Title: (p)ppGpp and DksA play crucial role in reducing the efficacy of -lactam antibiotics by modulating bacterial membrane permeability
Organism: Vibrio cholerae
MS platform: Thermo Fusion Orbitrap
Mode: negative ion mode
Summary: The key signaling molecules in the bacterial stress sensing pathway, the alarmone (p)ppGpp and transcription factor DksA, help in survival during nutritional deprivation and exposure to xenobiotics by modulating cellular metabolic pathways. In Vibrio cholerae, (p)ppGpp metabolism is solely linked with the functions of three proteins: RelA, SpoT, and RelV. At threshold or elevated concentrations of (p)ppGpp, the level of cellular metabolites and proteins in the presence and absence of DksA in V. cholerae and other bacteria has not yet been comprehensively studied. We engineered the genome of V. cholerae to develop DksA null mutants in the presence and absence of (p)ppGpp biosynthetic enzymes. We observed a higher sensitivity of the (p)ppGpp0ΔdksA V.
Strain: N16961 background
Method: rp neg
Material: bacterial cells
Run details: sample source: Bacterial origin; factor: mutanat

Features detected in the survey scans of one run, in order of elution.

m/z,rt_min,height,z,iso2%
118.9326,3.86,3.4e3,-,-
551.0825,3.89,7.3e3,2,-
91.2348,3.89,7.1e3,-,-
186.9340,3.89,4.0e3,-,-
215.8866,3.89,4.0e3,-,-
172.0978,3.89,3.1e3,-,-
217.1194,3.92,2.2e4,-,-
689.0880,3.92,8.7e3,-,-
135.0310,3.92,5.7e3,-,-
376.0666,3.95,2.3e4,-,-
171.0298,3.95,1.9e4,-,-
593.1565,3.95,1.3e4,-,-
111.0086,3.95,3.9e3,-,-
155.8655,3.95,3.3e3,-,-
345.8940,3.95,2.4e3,-,-
201.8892,3.98,3.8e3,-,-
102.0276,3.98,3.4e3,-,-
244.9856,3.98,3.0e3,-,-
155.0348,4.01,4.7e3,-,-
136.8924,4.01,4.0e3,-,-
88.0120,4.01,3.8e3,-,-
507.8761,4.01,3.7e3,-,-
385.8738,4.01,3.4e3,-,-
112.0038,4.01,3.1e3,-,-
128.8779,4.01,2.7e3,-,-
360.1414,4.03,2.0e4,-,-
223.8396,4.03,9.9e3,-,-
123.0086,4.03,8.2e3,-,-
630.1169,4.03,6.9e3,-,-
174.8286,4.03,4.4e3,-,-
332.1465,4.06,2.1e4,-,-
225.0381,4.06,1.6e4,-,-
90.9926,4.06,1.5e4,-,-
306.0767,4.06,8.2e3,-,-
878.1752,4.06,6.2e3,-,-
300.9025,4.06,5.8e3,-,-
614.6521,4.06,4.6e3,-,-
211.9146,4.06,3.4e3,-,-
500.0960,4.09,1.6e4,-,-
456.8788,4.09,5.1e3,-,-
